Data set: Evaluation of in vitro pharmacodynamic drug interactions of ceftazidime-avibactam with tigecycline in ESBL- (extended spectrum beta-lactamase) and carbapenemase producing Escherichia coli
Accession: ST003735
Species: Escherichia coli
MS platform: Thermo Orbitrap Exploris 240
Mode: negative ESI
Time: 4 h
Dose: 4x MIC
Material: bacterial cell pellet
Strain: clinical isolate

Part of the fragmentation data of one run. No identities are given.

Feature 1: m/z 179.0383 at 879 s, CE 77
136.0997  100%
149.1398  4%
95.0452  3%
50.9049  3%

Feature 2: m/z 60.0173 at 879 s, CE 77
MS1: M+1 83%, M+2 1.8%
60.0173  100%

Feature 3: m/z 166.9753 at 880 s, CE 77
78.9591  100%
148.9741  55%
76.9704  36%

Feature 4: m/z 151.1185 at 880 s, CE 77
151.1186  100%
102.0943  1%
46.0016  1%
104.1101  1%

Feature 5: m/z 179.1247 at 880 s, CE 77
136.0995  100%
42.0179  6%
41.9513  3%

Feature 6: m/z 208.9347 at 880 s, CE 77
151.1188  100%
147.8894  26%

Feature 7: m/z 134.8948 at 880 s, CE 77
134.8950  100%
99.9259  12%
74.3831  6%
122.7112  5%

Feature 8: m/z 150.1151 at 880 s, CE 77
150.1153  100%
67.8758  9%
105.9550  8%
80.7643  7%
41.5488  7%
45.6273  6%

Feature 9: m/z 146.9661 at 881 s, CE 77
61.9885  100%
45.9935  4%

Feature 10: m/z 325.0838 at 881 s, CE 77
151.1186  100%
154.9478  23%
172.9578  12%
128.9504  9%

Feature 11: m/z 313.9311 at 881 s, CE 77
61.9885  100%
146.4954  30%
109.3357  30%
115.1071  27%
87.2135  25%
156.2938  24%
59.0826  24%

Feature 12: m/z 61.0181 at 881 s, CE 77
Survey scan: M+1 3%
61.0181  100%
60.9932  1%

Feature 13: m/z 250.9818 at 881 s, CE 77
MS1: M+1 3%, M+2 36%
56.7816  100%
61.5570  99%
242.8471  96%
110.8294  93%
169.5387  93%
131.3403  90%
120.2728  90%
214.4094  86%
183.9403  85%

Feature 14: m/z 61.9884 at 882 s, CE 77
61.9884  100%
45.9935  7%

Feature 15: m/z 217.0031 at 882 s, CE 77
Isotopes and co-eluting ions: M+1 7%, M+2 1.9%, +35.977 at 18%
59.0139  100%
174.9926  30%
217.0035  9%
103.9101  6%

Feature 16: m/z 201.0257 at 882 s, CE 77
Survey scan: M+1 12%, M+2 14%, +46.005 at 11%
59.0139  100%
201.0263  6%
87.6758  5%
141.6885  5%
85.3103  5%
108.7215  5%
178.0294  5%
189.4094  5%

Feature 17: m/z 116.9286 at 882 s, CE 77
116.9287  100%
99.9258  37%
73.0295  24%
67.9055  3%
46.9432  3%
90.8888  3%

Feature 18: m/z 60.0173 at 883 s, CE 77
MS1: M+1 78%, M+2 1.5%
60.0173  100%

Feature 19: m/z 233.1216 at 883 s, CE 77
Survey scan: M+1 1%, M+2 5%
151.1185  100%
214.9137  46%
154.9482  12%
136.9366  7%
59.0139  5%
82.0994  5%
196.9034  4%

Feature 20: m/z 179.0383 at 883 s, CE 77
136.0996  100%
42.0177  5%
45.0371  5%
85.0338  5%

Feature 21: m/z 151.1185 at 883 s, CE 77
151.1186  100%
102.0939  2%
104.1098  1%
46.0015  1%

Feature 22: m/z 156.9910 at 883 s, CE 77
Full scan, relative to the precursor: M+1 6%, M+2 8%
59.0139  100%
92.8879  9%

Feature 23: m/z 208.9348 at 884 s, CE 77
151.1184  100%
172.7308  22%
88.3366  21%
48.7159  19%

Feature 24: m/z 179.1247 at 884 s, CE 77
136.0997  100%
179.1254  10%
111.9443  7%
98.0521  7%
40.9512  6%
131.8780  6%

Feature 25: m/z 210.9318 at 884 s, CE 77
151.1189  100%
151.5815  95%
179.6446  93%
84.5863  93%
69.5106  79%

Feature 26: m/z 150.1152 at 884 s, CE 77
150.1153  100%
58.8020  15%
130.4410  14%
42.0924  14%
41.7199  13%
72.2615  12%
40.1311  12%

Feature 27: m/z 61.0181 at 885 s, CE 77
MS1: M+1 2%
61.0181  100%
60.9933  1%

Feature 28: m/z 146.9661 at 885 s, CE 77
61.9885  100%
45.9936  4%

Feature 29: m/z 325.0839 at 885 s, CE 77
151.1185  100%
320.5897  10%
132.1911  9%
56.1510  9%
62.0518  9%
96.8246  9%

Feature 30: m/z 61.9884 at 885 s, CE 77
61.9884  100%
45.9935  6%

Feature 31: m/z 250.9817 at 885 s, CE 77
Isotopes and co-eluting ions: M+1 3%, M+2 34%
131.7002  100%
193.4110  94%
182.1214  90%
57.4710  89%
107.1426  85%

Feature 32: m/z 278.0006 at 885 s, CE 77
61.9885  100%
123.3076  67%
67.3270  60%

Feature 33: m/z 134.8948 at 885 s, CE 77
134.8948  100%
99.9259  12%
87.9200  5%

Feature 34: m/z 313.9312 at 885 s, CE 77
61.9885  100%
60.7380  24%
165.7468  23%
85.6949  22%
157.0560  20%
151.0871  18%

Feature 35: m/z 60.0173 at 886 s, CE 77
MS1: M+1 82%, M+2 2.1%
60.0173  100%

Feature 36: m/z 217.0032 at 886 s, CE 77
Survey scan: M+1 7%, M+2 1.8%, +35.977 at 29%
59.0140  100%
174.9921  32%
95.0514  6%
110.9457  6%

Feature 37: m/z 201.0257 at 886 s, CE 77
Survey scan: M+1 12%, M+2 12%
59.0139  100%
157.0370  7%
65.6171  6%
185.3741  6%
55.8685  5%
75.0734  5%

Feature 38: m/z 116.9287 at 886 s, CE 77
116.9287  100%
99.9260  29%
73.0295  16%

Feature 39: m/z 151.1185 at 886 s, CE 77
151.1186  100%
102.0942  1%
46.0015  1%

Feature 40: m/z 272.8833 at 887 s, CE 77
116.9286  100%
99.9260  42%
166.8537  9%
64.6456  9%
82.5560  9%
73.3781  8%

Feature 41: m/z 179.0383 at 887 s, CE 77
136.0995  100%
49.6123  9%
153.2486  8%
62.1716  8%

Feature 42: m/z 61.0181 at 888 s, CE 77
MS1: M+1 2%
61.0182  100%
60.9931  1%

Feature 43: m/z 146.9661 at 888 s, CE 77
61.9885  100%
45.9936  5%

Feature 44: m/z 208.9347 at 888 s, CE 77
151.1187  100%
68.7962  45%
134.2116  43%
49.0137  42%
55.1276  40%
46.8125  38%
64.3334  36%

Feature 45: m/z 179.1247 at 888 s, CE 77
136.0997  100%
44.6469  11%
53.7074  11%
75.0922  11%
146.8490  10%

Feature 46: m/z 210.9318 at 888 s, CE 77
93.5099  100%
165.0514  98%
61.4708  95%
88.4125  95%
100.6936  92%
75.7280  84%

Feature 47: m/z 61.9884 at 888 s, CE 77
61.9885  100%
45.9935  7%

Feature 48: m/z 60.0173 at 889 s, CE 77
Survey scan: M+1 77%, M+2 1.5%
60.0173  100%

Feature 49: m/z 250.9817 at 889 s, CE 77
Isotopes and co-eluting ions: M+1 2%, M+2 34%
165.0979  100%
77.0905  96%
69.0391  96%
228.2017  90%
62.0086  88%
192.0543  84%
232.1091  82%
233.2705  81%
77.9922  81%
221.1354  80%
81.0457  78%
204.7826  76%
93.0882  75%
150.8428  75%
86.0837  75%
91.1232  75%
197.0603  74%
54.9913  74%
176.9246  73%
134.9087  72%
77.0844  71%
84.0331  71%
79.8972  70%
157.9800  70%
100.8819  70%
110.9216  69%
215.2375  69%
69.9859  69%

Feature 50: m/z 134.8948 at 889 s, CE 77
134.8948  100%
99.9257  15%
63.1068  3%
79.6168  3%
62.4510  3%
40.7882  3%
77.4962  3%

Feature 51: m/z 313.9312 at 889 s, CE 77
61.9885  100%
235.2496  13%
79.0065  12%
82.8899  11%
